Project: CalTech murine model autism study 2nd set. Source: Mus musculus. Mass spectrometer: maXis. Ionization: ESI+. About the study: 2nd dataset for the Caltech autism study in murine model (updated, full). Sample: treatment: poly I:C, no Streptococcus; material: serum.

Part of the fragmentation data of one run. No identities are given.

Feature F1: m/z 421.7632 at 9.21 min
85.1017 (272)
124.9972 (627)
145.0204 (215)
146.9916 (248)
151.0978 (239)
163.0148 (446)
165.0234 (347)
179.0148 (190)
182.0551 (190)
184.0777 (339)
185.0096 (206)
188.9945 (537)
199.0033 (264)
209.0518 (231)
212.9503 (206)
227.0198 (206)
230.0461 (239)
257.0727 (289)
264.2648 (239)
294.9831 (182)
295.1248 (182)
304.2107 (198)
310.8552 (223)
332.1669 (256)
334.1695 (347)
337.1690 (999)
337.2065 (297)
339.1607 (462)
347.1808 (248)
347.7898 (190)
357.6869 (223)
361.1703 (264)
361.1944 (198)
419.2885 (264)
419.7659 (223)
420.2495 (289)

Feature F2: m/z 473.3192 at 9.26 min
153.0735 (65)
173.1317 (57)
199.8298 (122)
249.0359 (52)
249.0692 (705)
250.0705 (124)
253.0506 (81)
273.0436 (87)
281.0770 (78)
305.0667 (54)
305.1337 (398)
322.0799 (52)
322.8203 (65)
326.2319 (94)
339.1640 (67)
341.9350 (54)
359.3153 (59)
361.0736 (50)
361.1483 (48)
361.1948 (999)
361.8722 (61)
362.1981 (174)
362.3032 (78)
363.1975 (52)
364.9464 (63)
365.9297 (48)
375.9345 (67)
409.7462 (72)
412.7777 (52)
417.2607 (503)
418.2563 (139)
436.1971 (59)
454.1973 (78)
471.3221 (237)
471.6596 (63)
473.3185 (801)

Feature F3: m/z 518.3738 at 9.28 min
163.0219 (58)
184.0761 (155)
209.0482 (47)
227.0245 (50)
249.0707 (597)
282.8513 (61)
287.8164 (83)
293.8749 (92)
301.7385 (97)
305.1313 (200)
306.1281 (64)
318.2880 (75)
337.2106 (61)
347.9771 (61)
356.7361 (55)
361.1033 (47)
361.1936 (905)
362.1986 (178)
362.2465 (64)
368.7301 (53)
398.7608 (67)
402.7146 (55)
417.2573 (522)
418.2700 (194)
455.3405 (75)
470.7278 (64)
473.2523 (67)
473.3157 (999)
474.2366 (47)
474.3192 (427)
498.6079 (61)
505.7259 (64)
515.3525 (208)
516.3453 (58)
516.3916 (64)
518.3784 (169)

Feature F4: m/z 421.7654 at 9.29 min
87.1022 (112)
124.9976 (353)
131.0028 (139)
141.0195 (107)
153.0005 (153)
155.0038 (316)
155.0359 (139)
161.0395 (135)
163.0009 (149)
171.0345 (112)
173.0285 (112)
174.9913 (163)
177.0342 (172)
184.0802 (112)
186.9901 (177)
189.0039 (232)
191.0023 (186)
201.0134 (107)
222.8854 (107)
227.0366 (102)
235.0952 (107)
239.0572 (102)
259.0757 (125)
268.0576 (116)
280.0747 (102)
289.6871 (130)
312.1479 (112)
337.1696 (999)
338.1431 (112)
339.1599 (274)
340.1902 (116)
356.2164 (158)
366.7116 (112)
372.2099 (112)
380.2375 (149)
414.7225 (125)

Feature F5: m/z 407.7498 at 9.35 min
86.0979 (156)
123.1169 (107)
124.9992 (108)
145.0165 (92)
151.0155 (67)
163.0146 (180)
174.9914 (92)
176.9885 (45)
184.0710 (502)
185.0793 (86)
189.0043 (240)
199.0001 (72)
201.0124 (86)
203.0195 (55)
214.0394 (48)
217.0340 (58)
218.0330 (48)
225.0425 (76)
239.0531 (63)
239.2474 (64)
240.1025 (51)
243.0555 (60)
264.2698 (57)
280.1240 (50)
332.0589 (58)
334.1713 (146)
335.1541 (225)
337.1691 (999)
338.1669 (145)
339.1631 (500)
340.1831 (53)
349.1978 (55)
352.1871 (83)
353.1701 (54)
398.7580 (95)
407.7512 (259)

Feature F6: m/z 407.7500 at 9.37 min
125.0021 (261)
140.9827 (71)
147.0016 (71)
155.1681 (70)
163.0165 (184)
164.9995 (75)
167.0243 (77)
174.9900 (149)
176.9850 (75)
181.0252 (100)
184.0758 (560)
185.0163 (68)
185.0493 (77)
189.0058 (239)
198.9994 (88)
199.0643 (77)
199.9407 (64)
201.0105 (75)
203.0242 (156)
213.0479 (75)
229.0009 (73)
239.0635 (77)
258.0074 (87)
264.2717 (98)
334.1720 (181)
335.1549 (90)
337.1666 (999)
338.1674 (156)
339.1644 (239)
340.1559 (79)
340.1843 (135)
352.1854 (92)
382.0854 (66)
398.3492 (134)
405.3464 (70)
407.7550 (226)

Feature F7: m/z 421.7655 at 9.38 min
86.0970 (380)
125.0025 (140)
151.0114 (153)
163.0190 (323)
167.0129 (153)
168.9872 (201)
178.0173 (126)
184.0717 (205)
186.9813 (244)
189.0049 (253)
195.0618 (148)
197.0519 (153)
198.9933 (266)
199.0332 (135)
205.0113 (231)
215.1022 (126)
225.0432 (292)
241.0742 (148)
274.0389 (148)
310.1438 (126)
321.2336 (140)
335.1635 (135)
337.1711 (999)
338.1637 (231)
339.1668 (628)
346.1563 (140)
346.7944 (135)
349.6736 (209)
357.1885 (161)
359.1198 (140)
372.1975 (192)
400.2628 (135)
405.8240 (135)
419.3191 (166)
420.2630 (122)
421.7599 (148)

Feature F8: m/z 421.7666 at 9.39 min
151.9968 (174)
157.0139 (151)
163.0145 (453)
169.0070 (163)
171.0285 (337)
173.0038 (151)
176.9863 (563)
177.0194 (238)
181.0041 (151)
184.0734 (679)
185.0235 (273)
185.0821 (285)
189.0029 (238)
194.9986 (180)
195.0264 (157)
203.0197 (238)
204.0505 (215)
211.0099 (174)
239.0224 (180)
334.1730 (157)
334.9167 (157)
337.1666 (999)
337.2043 (221)
338.1349 (256)
338.1742 (238)
339.1499 (163)
339.1695 (186)
340.1639 (244)
352.1721 (168)
353.1874 (250)
354.0121 (163)
355.7983 (157)
378.2157 (157)
386.1562 (163)
399.0293 (197)
408.2154 (157)

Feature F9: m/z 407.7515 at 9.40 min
86.0946 (135)
93.0690 (61)
125.0012 (90)
155.0148 (123)
157.0186 (88)
160.9778 (86)
163.0184 (119)
167.0396 (104)
174.9857 (66)
175.0044 (66)
179.0074 (88)
181.0307 (129)
184.0725 (403)
185.0074 (76)
189.0095 (119)
191.0032 (129)
221.1837 (86)
225.0440 (168)
239.0572 (82)
241.0633 (65)
243.0456 (188)
253.0739 (72)
254.0357 (63)
276.9690 (76)
334.1658 (139)
337.1685 (999)
338.1704 (154)
339.1665 (268)
340.1643 (80)
341.1574 (74)
352.1949 (65)
367.2095 (107)
398.3468 (213)
405.0251 (76)
406.2484 (80)
407.7485 (272)

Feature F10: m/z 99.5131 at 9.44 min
87.9938 (227)
89.0028 (227)
97.0094 (999)
98.0069 (487)

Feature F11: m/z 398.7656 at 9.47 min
86.0946 (172)
111.1189 (104)
116.9672 (68)
121.9645 (75)
167.8858 (132)
182.0285 (107)
184.0770 (93)
185.0155 (90)
216.9214 (57)
216.9707 (75)
230.9332 (57)
261.2314 (75)
265.0674 (93)
293.7908 (72)
294.1490 (100)
314.2094 (100)
317.8012 (104)
319.1919 (154)
320.1935 (122)
327.8341 (68)
332.2193 (75)
334.0433 (82)
336.8342 (72)
337.1646 (64)
337.2079 (999)
338.2109 (79)
339.1572 (68)
348.7699 (68)
352.1830 (72)
353.8358 (100)
356.2608 (107)
357.2174 (136)
381.3241 (93)
384.8807 (79)
392.3191 (107)
398.7603 (115)

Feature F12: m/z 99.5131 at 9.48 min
78.9987 (323)
88.0062 (740)
97.0107 (999)
98.0034 (137)

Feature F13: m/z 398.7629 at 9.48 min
115.9635 (107)
124.9720 (133)
154.9012 (253)
162.9448 (95)
163.0103 (183)
222.0395 (202)
227.1324 (164)
228.0939 (158)
250.1126 (114)
267.1264 (133)
283.2829 (221)
319.1931 (278)
320.2034 (126)
331.2100 (183)
337.1047 (133)
337.2089 (999)
338.0820 (379)
339.2215 (183)
339.8734 (89)
340.9185 (190)
351.8478 (164)
352.8330 (120)
355.2236 (259)
360.7912 (114)
361.0772 (120)
371.1950 (89)
376.8647 (95)
397.1023 (145)
398.7658 (455)

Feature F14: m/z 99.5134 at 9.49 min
79.0008 (282)
88.0043 (615)
92.9472 (123)
96.0045 (253)
97.0095 (999)
98.0094 (232)

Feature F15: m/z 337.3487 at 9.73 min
81.0699 (183)
83.0861 (139)
85.1032 (115)
95.0848 (101)
105.1071 (144)
162.9092 (154)
199.0283 (101)
201.1650 (173)
233.8882 (163)
253.0647 (106)
253.8392 (110)
267.2608 (183)
319.2550 (125)
320.3149 (183)
335.1578 (67)
337.3448 (999)

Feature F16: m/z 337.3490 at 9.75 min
81.0756 (129)
83.0870 (115)
97.1018 (53)
107.0884 (69)
109.1001 (142)
123.1160 (73)
165.1616 (66)
170.9922 (69)
184.0731 (145)
193.0478 (63)
226.2136 (53)
242.8694 (86)
268.1783 (73)
298.3224 (76)
321.3153 (53)
331.8661 (53)
337.3484 (999)

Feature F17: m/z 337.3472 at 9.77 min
114.0898 (65)
123.1146 (50)
125.1313 (55)
137.1328 (53)
156.1847 (73)
162.8881 (53)
162.9091 (68)
176.9889 (33)
179.0689 (83)
221.0879 (45)
235.1634 (35)
250.2622 (113)
311.9039 (40)
335.3235 (81)
337.3464 (999)

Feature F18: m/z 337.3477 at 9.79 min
85.1031 (100)
109.0971 (118)
149.1331 (81)
169.0150 (78)
185.0283 (107)
212.2057 (59)
225.0371 (85)
228.8757 (107)
237.2599 (96)
240.0878 (52)
250.8786 (70)
251.2558 (59)
266.1185 (44)
267.2635 (52)
272.8821 (200)
273.2064 (55)
297.8564 (63)
298.3046 (67)
319.3340 (59)
335.1506 (55)
337.3487 (999)

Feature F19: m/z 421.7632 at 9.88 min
85.1040 (340)
124.9941 (298)
127.1474 (333)
128.9813 (163)
146.9989 (234)
149.0166 (298)
152.9595 (177)
163.0156 (446)
170.9473 (170)
179.0114 (191)
184.0611 (220)
185.0096 (312)
189.0032 (191)
191.0007 (241)
199.0278 (227)
203.0215 (460)
205.0200 (184)
213.0065 (326)
217.0009 (184)
217.0184 (241)
226.0467 (213)
241.0300 (241)
293.1690 (269)
334.1688 (652)
335.1787 (184)
337.1669 (999)
338.1519 (184)
338.1820 (333)
338.9896 (170)
339.1608 (588)
354.9255 (170)
368.8419 (191)
374.2119 (170)
387.2375 (205)
419.0015 (177)
419.7336 (227)

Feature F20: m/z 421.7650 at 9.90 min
79.0571 (90)
96.0904 (168)
102.0949 (94)
110.0605 (172)
146.9890 (115)
150.0229 (139)
151.1462 (156)
153.0215 (90)
163.0170 (364)
164.1454 (98)
167.0184 (119)
167.0351 (115)
169.0141 (209)
169.0377 (106)
173.0067 (98)
174.9886 (164)
181.0132 (217)
185.0703 (106)
185.0934 (143)
190.9974 (168)
195.0696 (221)
197.0630 (143)
223.9996 (119)
230.0085 (111)
314.0401 (143)
322.1491 (90)
334.1767 (340)
335.1594 (262)
337.1638 (999)
339.1588 (225)
352.1490 (123)
361.1717 (164)
363.1753 (127)
381.1955 (147)
419.2259 (106)
421.7672 (197)

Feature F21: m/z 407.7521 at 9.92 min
86.0968 (496)
111.1211 (234)
125.0001 (269)
137.0001 (205)
140.9914 (255)
169.0175 (184)
179.9834 (198)
183.0412 (234)
184.0731 (539)
189.0052 (213)
190.0071 (198)
191.0269 (255)
194.0782 (205)
199.0543 (184)
201.0114 (198)
224.9015 (276)
234.1849 (248)
240.0994 (248)
249.1196 (220)
255.0074 (198)
264.2690 (326)
281.1051 (213)
315.0713 (198)
334.1780 (446)
337.1666 (666)
339.1555 (305)
340.1606 (198)
352.1217 (241)
361.1934 (213)
385.2954 (227)
398.3393 (347)
398.8507 (369)
399.8405 (227)
404.9482 (205)
405.7606 (220)
407.7510 (999)

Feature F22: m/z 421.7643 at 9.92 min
95.0857 (162)
105.0716 (162)
109.1029 (134)
125.0043 (171)
127.1469 (217)
135.9224 (157)
149.0269 (310)
150.0278 (180)
154.9595 (125)
154.9993 (148)
163.0154 (125)
169.0193 (273)
172.9887 (217)
174.9891 (389)
179.0869 (199)
184.0739 (342)
189.0052 (208)
191.0143 (134)
192.9859 (139)
196.0417 (162)
199.0079 (180)
235.0969 (134)
269.8841 (180)
275.1663 (162)
281.0998 (148)
293.1804 (148)
300.7864 (176)
334.1713 (268)
335.1564 (204)
337.1350 (282)
337.1672 (999)
338.1693 (310)
339.1665 (324)
359.1770 (130)
393.7206 (157)
421.7674 (208)

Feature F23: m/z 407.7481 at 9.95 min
128.9827 (98)
140.9854 (94)
143.0029 (94)
164.0123 (153)
167.0069 (134)
167.0375 (98)
172.9916 (109)
174.9859 (207)
182.9989 (102)
184.0791 (440)
189.0090 (280)
192.9937 (120)
195.1216 (109)
201.0255 (109)
203.0181 (105)
209.0827 (98)
215.0402 (105)
219.0397 (94)
219.0626 (124)
239.0553 (196)
259.0620 (102)
264.2664 (196)
272.0007 (109)
285.0947 (98)
299.1083 (94)
314.2506 (94)
326.3858 (124)
337.1677 (999)
339.1028 (94)
339.1597 (400)
344.1787 (120)
344.2179 (113)
358.3438 (116)
358.6943 (120)
398.3397 (178)
407.7459 (356)

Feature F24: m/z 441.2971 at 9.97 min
86.0990 (65)
87.0460 (62)
122.9718 (80)
140.9870 (62)
142.9824 (71)
143.0008 (86)
146.9085 (77)
156.8904 (56)
162.9076 (80)
167.0127 (71)
184.0723 (68)
185.0127 (77)
186.9094 (71)
189.0092 (133)
190.0064 (65)
207.0230 (65)
211.0118 (127)
211.0330 (59)
221.0784 (77)
235.9630 (80)
241.0302 (68)
277.1086 (74)
337.1731 (127)
346.2521 (56)
363.1737 (77)
367.1910 (62)
380.1774 (68)
393.8707 (109)
393.9794 (56)
395.0337 (77)
397.1248 (80)
400.7380 (80)
420.8054 (68)
431.3002 (74)
439.2583 (77)
441.2932 (999)

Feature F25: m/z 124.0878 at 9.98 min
104.3689 (61)
124.0879 (999)

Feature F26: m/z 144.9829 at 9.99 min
116.9743 (162)
117.9527 (115)
117.9793 (282)
121.9663 (999)
123.9658 (141)
131.9475 (68)
144.9851 (401)

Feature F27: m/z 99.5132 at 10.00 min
80.9407 (190)
88.0042 (408)
91.0025 (211)
97.0113 (999)

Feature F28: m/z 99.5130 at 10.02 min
88.0032 (619)
88.0278 (283)
89.0058 (276)
97.0098 (999)
98.0076 (373)

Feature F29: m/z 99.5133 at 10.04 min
74.9600 (203)
89.0029 (343)
97.0103 (999)
97.0533 (468)

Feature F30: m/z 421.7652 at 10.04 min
85.1021 (588)
99.9870 (87)
127.1504 (274)
128.1601 (148)
146.9760 (94)
149.0252 (490)
163.0154 (332)
164.0242 (119)
167.0338 (310)
182.9249 (87)
184.0770 (133)
185.0196 (97)
189.0070 (278)
191.0150 (191)
207.1368 (94)
211.0767 (112)
212.0028 (112)
243.0524 (87)
256.0330 (90)
263.0412 (90)
271.1069 (108)
275.1653 (317)
276.1417 (184)
289.1426 (87)
293.1734 (224)
304.0886 (105)
334.1741 (115)
337.1684 (999)
337.2238 (108)
339.1674 (472)
340.1684 (224)
341.2396 (97)
352.1762 (195)
393.7422 (101)
401.7769 (105)
419.3246 (195)

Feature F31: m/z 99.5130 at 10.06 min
88.0061 (215)
90.4977 (124)
97.0108 (999)
99.5113 (912)

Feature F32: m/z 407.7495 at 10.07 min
86.0931 (214)
95.0853 (230)
125.0961 (174)
128.9855 (174)
143.0004 (190)
159.1515 (222)
160.9905 (230)
171.0344 (214)
173.0082 (206)
178.9894 (222)
181.0567 (262)
184.0729 (999)
184.8931 (190)
189.0033 (285)
193.0549 (174)
206.9348 (222)
207.1716 (174)
209.0081 (206)
215.0104 (206)
219.0370 (174)
236.9447 (254)
241.0332 (190)
245.0864 (396)
262.0198 (174)
264.2722 (531)
301.9961 (198)
310.1354 (174)
329.1111 (190)
335.1606 (309)
337.1509 (373)
340.1824 (198)
364.1803 (198)
382.2032 (278)
398.3297 (214)
404.7833 (285)
407.7483 (198)

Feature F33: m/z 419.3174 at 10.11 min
85.1044 (100)
86.0961 (163)
121.0275 (117)
125.0019 (251)
127.1513 (376)
132.9860 (167)
135.1185 (117)
149.0242 (999)
152.9867 (96)
163.0132 (163)
167.0343 (142)
174.9888 (192)
177.0928 (134)
184.0718 (309)
199.9440 (121)
200.0436 (138)
201.0195 (159)
203.0223 (155)
205.0163 (100)
215.0194 (96)
221.0429 (105)
225.0685 (130)
237.0187 (142)
241.0597 (100)
275.1658 (322)
289.0938 (109)
293.1809 (184)
295.1186 (100)
335.1467 (117)
337.1657 (322)
339.1916 (134)
344.6922 (109)
361.1655 (100)
361.2238 (117)
391.2254 (105)
401.7430 (125)

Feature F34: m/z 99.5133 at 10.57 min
88.5044 (121)
97.0113 (859)
99.5129 (999)

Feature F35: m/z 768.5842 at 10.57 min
87.0438 (71)
184.0747 (999)
185.0743 (75)
339.2860 (40)
627.5355 (50)
629.5493 (72)
766.5308 (42)
768.5895 (408)

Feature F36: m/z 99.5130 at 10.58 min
88.5060 (388)
89.0037 (288)
97.0089 (999)
97.5113 (208)
98.0082 (259)
99.5135 (740)

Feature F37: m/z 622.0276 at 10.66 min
131.0856 (73)
164.9289 (46)
184.8929 (56)
185.9407 (61)
190.9058 (59)
202.9835 (59)
203.0715 (76)
211.2331 (49)
254.9175 (66)
267.1617 (81)
284.8208 (51)
287.9524 (46)
297.3087 (46)
302.8275 (71)
312.0107 (59)
320.2177 (49)
341.3190 (54)
352.9374 (49)
360.8586 (46)
365.0206 (51)
406.3308 (49)
407.2930 (64)
411.9828 (56)
421.2393 (54)
446.7030 (51)
455.9891 (59)
471.7514 (59)
477.9951 (46)
506.3495 (54)
537.6279 (73)
544.6401 (68)
557.8774 (61)
602.4284 (54)
619.3674 (489)
620.3759 (59)
622.0309 (999)

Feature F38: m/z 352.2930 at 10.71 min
95.0827 (123)
175.1357 (136)
184.0733 (978)
264.2721 (999)
265.2740 (157)
276.9733 (47)
283.0984 (81)
313.8102 (60)
337.9145 (51)
343.2881 (276)
343.7875 (102)
350.2833 (106)

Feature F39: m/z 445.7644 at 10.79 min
86.0982 (936)
87.0975 (390)
116.9810 (640)
128.9799 (437)
152.0484 (577)
153.0049 (421)
155.0015 (936)
163.0175 (515)
167.0014 (796)
169.0168 (702)
174.9895 (437)
176.9996 (546)
181.0090 (515)
184.0710 (999)
189.0069 (624)
191.0307 (484)
201.0022 (421)
205.0525 (874)
207.0330 (437)
215.0234 (468)
216.9912 (468)
222.0461 (421)
235.0560 (484)
235.0834 (515)
255.0190 (609)
279.0527 (874)
287.1030 (468)
304.1325 (484)
324.1037 (546)
382.1638 (562)
384.3327 (406)
385.1625 (609)
410.7459 (500)
429.2077 (406)
436.7465 (468)
445.7604 (905)

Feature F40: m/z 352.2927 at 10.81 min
123.1186 (58)
124.9958 (105)
181.0795 (43)
184.0744 (999)
185.0681 (40)
210.0818 (54)
227.1966 (43)
236.2341 (43)
239.2250 (52)
256.2697 (90)
264.2687 (604)
265.2719 (213)
275.1999 (56)
320.7590 (43)
343.2846 (202)
343.7878 (43)
344.2943 (56)
350.2965 (47)
